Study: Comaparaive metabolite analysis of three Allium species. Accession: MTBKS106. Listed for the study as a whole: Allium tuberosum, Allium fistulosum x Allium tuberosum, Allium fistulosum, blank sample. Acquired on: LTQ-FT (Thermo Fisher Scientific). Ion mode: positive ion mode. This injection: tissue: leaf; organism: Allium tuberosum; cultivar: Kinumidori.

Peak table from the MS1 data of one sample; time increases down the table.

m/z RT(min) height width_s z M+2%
307.993 0.26 1.9e4 21 - -
376.039 0.38 9.1e4 22 - -
553.255 0.38 1.5e4 9 - -
265.954 0.43 6.3e4 6 - -
307.994 0.50 2.6e4 34 - -
609.314 0.50 2.4e4 12 1 -
265.954 0.62 6.3e4 15 - -
380.033 0.62 3.3e4 28 - -
376.039 0.67 9.4e4 9 - -
816.957 0.67 1.5e4 13 - -
811.390 0.72 3.2e4 15 - -
548.271 0.75 1.5e4 19 - -
553.932 0.77 2.1e4 40 - -
311.002 0.80 8.0e4 7 - -
812.922 0.80 1.5e4 16 - -
376.039 0.82 8.6e4 15 - -
415.199 0.82 1.5e4 15 - -
378.037 0.87 5.0e4 7 - -
821.410 0.92 1.9e4 31 - -
267.951 1.02 7.7e4 38 1 -
816.972 1.02 2.1e4 31 - -
265.954 1.04 9.0e4 23 - -
541.283 1.04 3.5e4 10 - -
540.606 1.04 1.6e4 6 - -
236.185 1.06 4.6e4 10 - -
1115.556 1.11 3.6e4 12 - -
811.379 1.16 4.2e4 23 - -
359.750 1.16 1.9e4 10 - -
267.951 1.19 9.4e4 9 - -
570.829 1.19 6.0e4 7 2 -
810.844 1.19 5.2e4 16 - -
380.033 1.19 4.7e4 7 - -
415.199 1.19 4.2e4 6 - -
312.999 1.19 4.0e4 13 - -
547.938 1.19 3.8e4 9 - -
311.999 1.19 3.6e4 6 - -
612.292 1.19 3.6e4 23 - -
415.450 1.19 3.5e4 7 - -
553.932 1.19 3.2e4 6 - -
313.992 1.19 3.1e4 22 - -
834.411 1.19 3.0e4 18 - -
609.314 1.19 2.9e4 19 1 -
553.254 1.19 2.7e4 18 3 -
626.347 1.19 2.6e4 16 - -
829.374 1.19 2.4e4 6 - -
816.971 1.19 2.2e4 21 - -
810.480 1.19 2.2e4 10 2 -
540.940 1.19 2.1e4 7 - -
553.272 1.19 1.8e4 7 - -
269.948 1.19 1.7e4 60 - -
1185.656 1.19 1.7e4 13 - -
810.295 1.19 1.7e4 12 - -
1361.210 1.19 1.7e4 7 - -
821.401 1.19 1.6e4 13 - -
478.988 1.19 1.6e4 82 - -
810.321 1.19 1.6e4 22 2 -
1118.724 1.21 2.4e4 12 - -
307.997 1.33 3.6e4 16 - -
814.974 1.33 1.9e4 44 - -
553.932 1.48 2.5e4 24 - -
811.342 1.48 1.5e4 54 - -
376.039 1.50 8.6e4 18 - -
265.955 1.50 5.7e4 6 - -
380.033 1.53 2.9e4 18 - -
821.900 1.53 1.5e4 41 - -
313.992 1.65 2.4e4 34 - -
816.972 1.65 1.8e4 28 - -
376.039 1.68 8.3e4 7 - -
267.951 1.68 6.2e4 28 - -
818.969 1.70 1.8e4 47 - -
376.040 1.82 8.4e4 16 - -
415.450 1.85 1.6e4 43 - -
265.954 1.87 6.6e4 13 - -
267.951 1.87 5.3e4 13 - -
380.033 1.90 3.1e4 12 - -
811.381 1.92 3.8e4 59 1 -
609.313 1.92 2.4e4 43 - -
236.184 2.02 4.8e4 10 - -
376.039 2.07 7.7e4 10 - -
821.406 2.07 1.5e4 19 - -
1217.517 2.12 1.9e4 56 - -
814.974 2.14 1.6e4 44 - -
236.184 2.24 4.6e4 21 - -
380.033 2.24 3.2e4 25 - -
309.005 2.27 7.1e4 6 - -
816.971 2.27 2.3e4 43 - -
811.390 2.31 2.8e4 19 - -
236.185 2.44 5.0e4 4 - -
265.955 2.46 6.0e4 7 - -
1185.656 2.51 1.5e4 43 - -
380.033 2.54 3.0e4 13 - -
312.999 2.54 2.3e4 10 - -
235.182 2.58 3.7e4 6 - -
265.954 2.66 7.0e4 13 - -
376.039 2.68 1.1e5 38 - -
309.005 2.68 8.7e4 31 - -
267.952 2.68 7.5e4 10 - -
310.002 2.68 6.0e4 6 - -
307.997 2.68 5.1e4 40 - -
415.450 2.68 2.4e4 6 - -
811.457 2.68 1.8e4 56 - -
810.321 2.68 1.7e4 75 - -
609.232 2.68 1.6e4 9 - -
810.981 2.68 1.5e4 25 - -
984.318 2.71 1.6e4 28 - -
814.974 2.73 1.9e4 12 - -
380.034 2.76 3.1e4 12 - -
376.039 2.78 9.0e4 4 - -
304.636 2.78 3.4e4 7 - -
269.948 2.81 1.5e4 34 - -
265.954 2.83 8.4e4 18 - -
267.951 2.83 6.8e4 13 - -
553.932 2.83 3.2e4 46 - -
609.314 2.83 3.2e4 18 - -
312.998 2.83 3.1e4 6 - -
541.283 2.83 2.8e4 7 - -
1362.270 2.83 2.4e4 23 - -
359.746 2.83 2.0e4 13 - -
810.474 2.83 1.9e4 29 2 -
811.878 2.83 1.6e4 18 - -
534.939 2.83 1.6e4 16 - -
480.985 2.83 1.5e4 15 - -
608.269 2.83 1.5e4 10 - -
548.272 2.85 1.5e4 34 - -
376.038 2.88 8.1e4 15 - -
236.184 3.02 4.5e4 9 - -
313.992 3.05 1.9e4 9 - -
312.999 3.07 2.2e4 19 - -
265.954 3.15 5.9e4 12 - -
1101.667 3.34 2.6e4 191 1 -
265.954 3.37 9.4e4 7 - -
376.039 3.37 9.2e4 38 1 -
267.951 3.37 7.1e4 35 - -
811.389 3.37 4.0e4 31 - -
380.033 3.37 3.6e4 43 - -
553.932 3.37 2.1e4 37 - -
269.948 3.37 1.7e4 22 - -
1080.224 3.37 1.6e4 87 - -
547.937 3.37 1.6e4 21 - -
540.939 3.37 1.6e4 6 - -
830.896 3.39 1.6e4 15 - -
415.198 3.47 1.7e4 35 - -
265.954 3.49 5.8e4 9 - -
814.971 3.59 1.8e4 10 - -
267.951 3.64 5.8e4 15 - -
811.457 3.64 1.7e4 41 - -
236.184 3.66 5.1e4 18 - -
607.267 3.66 1.8e4 91 - -
829.374 3.66 1.8e4 63 - -
376.038 3.71 7.0e4 10 - -
267.951 3.81 7.1e4 16 - -
1253.539 3.81 1.7e4 53 - -
811.343 3.81 1.5e4 22 - -
540.614 3.83 6.8e4 6 - -
553.932 3.83 2.4e4 74 - -
415.449 3.83 2.3e4 15 - -
480.985 3.83 2.2e4 10 - -
269.948 3.83 1.8e4 15 - -
821.401 3.83 1.5e4 19 - -
811.878 3.83 1.5e4 15 - -
311.002 3.86 9.4e4 13 - -
625.278 3.86 2.4e4 149 - -
609.314 3.86 2.4e4 32 - -
311.991 3.86 1.8e4 9 - -
312.999 3.88 2.3e4 26 - -
235.183 3.96 3.0e4 10 - -
267.951 4.01 5.0e4 21 - -
380.033 4.01 3.0e4 10 - -
265.954 4.03 6.2e4 15 - -
267.952 4.05 4.7e4 9 - -
1081.227 4.20 1.9e4 37 - -
814.974 4.25 1.7e4 27 - -
265.954 4.28 6.8e4 26 - -
267.951 4.30 5.5e4 25 - -
376.039 4.32 9.9e4 24 - -
309.005 4.32 6.0e4 13 - -
311.992 4.32 1.9e4 19 - -
816.972 4.42 1.8e4 12 - -
309.994 4.47 3.5e4 9 - -
548.272 4.47 1.6e4 122 - -
829.876 4.50 1.5e4 6 - -
609.313 4.59 2.3e4 10 1 -
307.994 4.59 1.8e4 24 - -
1218.519 4.59 1.5e4 37 - -
376.039 4.74 8.2e4 9 - -
380.033 4.77 3.5e4 34 - -
814.973 4.79 1.8e4 19 - -
307.994 4.81 2.0e4 27 - -
376.038 4.84 8.1e4 16 - -
311.001 4.89 7.3e4 12 1 -
265.954 4.89 6.7e4 19 - -
553.931 4.89 2.2e4 15 - -
821.410 4.89 1.6e4 154 2 -
986.314 4.89 1.5e4 46 - -
811.381 4.91 3.3e4 34 - -
313.992 4.91 2.2e4 60 - -
816.972 4.91 2.2e4 9 - -
1185.656 4.91 1.5e4 34 - -
376.039 4.94 1.0e5 49 1 -
609.313 4.96 2.2e4 25 1 27
265.954 4.99 5.2e4 6 - -
547.937 5.08 1.5e4 116 - -
814.974 5.13 1.8e4 9 - -
610.276 5.16 1.0e5 19 - -
311.002 5.16 7.5e4 10 - -
553.932 5.16 2.1e4 44 - -
415.450 5.16 1.8e4 32 - -
415.199 5.16 1.8e4 27 - -
984.317 5.18 1.9e4 78 - -
553.254 5.18 1.5e4 46 - -
312.999 5.21 2.4e4 43 - -
265.954 5.26 6.6e4 32 - -
236.184 5.26 5.3e4 9 - -
816.972 5.28 2.0e4 16 - -
1185.655 5.28 1.7e4 21 - -
810.881 5.48 1.1e5 106 - -
811.377 5.48 4.3e4 16 1 -
1253.539 5.48 1.7e4 24 - -
812.922 5.48 1.7e4 37 - -
265.954 5.53 6.2e4 19 - -
814.972 5.60 1.7e4 7 - -
267.951 5.63 5.5e4 37 - -
236.184 5.70 3.7e4 6 - -
265.954 5.85 6.3e4 19 - -
312.999 5.85 2.0e4 19 - -
814.974 5.85 1.7e4 30 - -
1080.225 5.87 1.7e4 31 - -
313.992 5.92 2.1e4 25 - -
811.379 5.95 4.1e4 28 - -
1362.271 5.95 2.2e4 28 - -
821.410 5.95 1.6e4 41 - -
541.283 5.99 1.5e4 31 - -
236.184 6.07 4.3e4 11 - -
378.047 6.14 1.9e4 11 - -
376.030 6.14 1.7e4 9 - -
490.176 6.23 5.5e4 7 - -
148.060 6.23 4.3e4 9 - -
657.244 6.26 3.4e4 9 - -
667.205 6.29 5.4e4 7 - -
332.155 6.32 3.1e4 12 - -
320.977 6.32 2.0e4 14 - -
504.077 6.32 1.9e4 9 - -
315.121 6.32 1.6e4 9 - -
249.206 6.35 7.6e4 23 - -
599.239 6.35 4.5e4 9 - -
611.167 6.35 1.6e4 26 - -
612.207 6.35 1.5e4 9 - -
1189.433 6.38 9.4e4 7 1 -
595.221 6.38 2.6e4 7 - -
492.175 6.38 2.0e4 7 - -
323.074 6.41 8.0e4 5 - -
368.027 6.41 5.9e4 7 - -
462.164 6.41 5.0e4 9 - -
255.107 6.41 4.6e4 5 - -
302.144 6.41 4.3e4 7 - -
432.171 6.41 2.2e4 7 - -
1103.702 6.41 1.6e4 19 - -
490.177 6.46 7.1e4 18 - -
620.239 6.46 6.6e4 7 - -
138.055 6.46 4.7e4 7 - -
1065.312 6.49 7.2e4 16 1 19
364.269 6.49 6.8e4 9 - -
240.051 6.49 2.4e4 10 - -
343.123 6.52 1.1e5 12 - -
1189.406 6.52 5.5e4 9 1 -
543.132 6.52 4.1e4 10 - -
325.116 6.52 4.0e4 7 - -
847.293 6.55 9.6e4 10 1 -
667.228 6.55 7.7e4 7 - -
505.176 6.55 7.3e4 10 - -
487.166 6.55 6.7e4 9 - -
1198.413 6.55 5.5e4 7 2 -
1369.971 6.55 5.0e4 7 2 -
522.202 6.55 4.2e4 7 - -
223.559 6.55 2.0e4 17 - -
702.280 6.55 1.8e4 14 - -
523.187 6.58 6.4e4 9 - -
1225.834 6.58 1.6e4 12 - -
1044.383 6.61 9.2e4 19 - -
1225.372 6.61 8.4e4 12 2 -
1080.268 6.61 5.3e4 14 1 -
541.133 6.61 3.0e4 12 - -
1054.285 6.61 2.1e4 9 - -
370.083 6.64 9.2e4 9 2 -
783.216 6.64 4.0e4 14 - -
486.030 6.64 3.2e4 9 - -
981.474 6.64 2.4e4 17 2 -
222.097 6.64 2.3e4 7 - -
1044.353 6.64 1.9e4 12 - -
205.118 6.67 5.8e4 9 - -
653.169 6.67 4.6e4 7 - -
609.291 6.67 4.4e4 9 - -
672.256 6.67 2.6e4 7 - -
162.076 6.67 2.3e4 9 - -
223.563 6.67 1.5e4 10 - -
249.206 6.70 7.1e4 18 - -
330.139 6.70 6.0e4 10 - -
351.069 6.70 5.3e4 11 - -
502.062 6.70 3.5e4 6 - -
195.088 6.70 2.7e4 12 - -
810.935 6.70 1.6e4 13 - -
242.087 6.72 5.5e4 5 - -
480.157 6.72 3.3e4 16 - -
508.189 6.72 3.1e4 16 - -
294.264 6.72 2.3e4 16 - -
540.947 6.72 1.8e4 11 - -
315.093 6.75 4.3e4 21 - -
236.184 6.75 2.3e4 25 - -
265.972 6.75 2.2e4 8 - -
611.167 6.75 2.0e4 8 - -
609.300 6.75 2.0e4 25 - -
522.203 6.75 1.8e4 11 - -
242.087 6.78 9.7e4 5 - -
463.130 6.78 8.6e4 39 - -
389.112 6.78 6.0e4 35 1 -
195.088 6.78 4.2e4 9 - -
377.041 6.78 3.3e4 319 - -
210.079 6.78 2.4e4 6 - -
349.033 6.78 2.3e4 11 - -
1118.723 6.78 2.2e4 13 - -
554.174 6.78 2.0e4 11 - -
378.039 6.78 1.8e4 15 - -
306.998 6.78 1.8e4 9 - -
810.376 6.78 1.7e4 21 - -
1101.696 6.80 5.7e4 15 - -
270.118 6.80 4.3e4 13 - -
540.612 6.80 2.7e4 9 - -
810.398 6.80 2.6e4 15 - -
487.070 6.80 2.3e4 15 - -
810.433 6.80 1.8e4 16 - -
198.185 6.80 1.7e4 20 - -
376.029 6.80 1.5e4 32 - -
263.018 6.80 1.5e4 8 - -
382.043 6.83 3.4e4 6 - -
308.006 6.83 3.3e4 9 - -
225.060 6.83 2.9e4 11 - -
324.207 6.86 2.0e4 15 - -
725.235 6.91 4.3e4 8 - -
178.050 6.96 6.8e4 6 - -
767.245 6.96 6.6e4 13 - -
440.176 6.96 6.5e4 8 - -
500.126 6.96 3.7e4 6 - -
376.042 6.96 2.7e4 45 - -
159.113 6.98 1.1e5 6 - -
235.181 7.04 1.1e5 10 - -
249.206 7.04 5.8e4 9 - -
363.996 7.04 5.3e4 8 - -
322.113 7.12 6.6e4 17 - -
464.129 7.12 3.0e4 23 - -
376.029 7.12 1.8e4 36 - -
222.061 7.14 1.0e5 8 - -
315.093 7.14 3.4e4 39 - -
242.990 7.17 6.4e4 18 - -
434.001 7.17 3.3e4 17 - -
345.985 7.17 2.6e4 15 - -
250.092 7.17 2.5e4 11 - -
235.181 7.19 1.1e5 6 - -
447.016 7.19 4.3e4 15 - -
222.061 7.22 1.1e5 8 - -
667.006 7.22 7.3e4 12 - -
237.063 7.22 1.8e4 11 - -
649.217 7.25 7.7e4 23 1 -
341.006 7.25 6.5e4 25 - -
462.980 7.25 6.2e4 14 - -
237.062 7.25 5.6e4 14 - -
537.149 7.25 5.1e4 139 - -
294.264 7.25 3.9e4 59 - -
237.056 7.25 3.9e4 15 - -
810.433 7.25 2.0e4 35 - -
222.061 7.30 9.2e4 6 - -
389.112 7.30 4.4e4 101 - -
195.088 7.30 2.7e4 17 - -
508.188 7.35 2.0e4 21 - -
582.206 7.35 1.7e4 19 - -
235.181 7.40 1.1e5 8 - -
224.011 7.40 2.4e4 23 - -
242.990 7.42 2.8e4 19 - -
811.914 7.42 2.6e4 9 - -
378.039 7.42 2.1e4 56 - -
912.926 7.42 1.5e4 17 - -
380.032 7.45 7.8e4 17 - -
275.980 7.45 1.6e4 16 - -
236.184 7.48 2.1e4 43 - -
540.611 7.48 1.9e4 24 - -
269.810 7.48 1.8e4 6 - -
266.232 7.53 3.1e4 25 - -
271.001 7.53 2.3e4 18 - -
810.374 7.56 3.3e4 15 2 -
224.012 7.56 1.9e4 6 - -
610.209 7.56 1.7e4 17 - -
363.996 7.56 1.5e4 15 - -
480.157 7.58 3.3e4 28 - -
811.918 7.58 3.0e4 23 - -
666.244 7.58 2.3e4 21 - -
1118.719 7.58 2.3e4 18 - -
810.934 7.58 1.7e4 23 - -
249.206 7.61 5.9e4 16 - -
406.138 7.61 1.5e4 33 - -
198.185 7.64 2.0e4 29 - -
379.967 7.64 1.9e4 8 - -
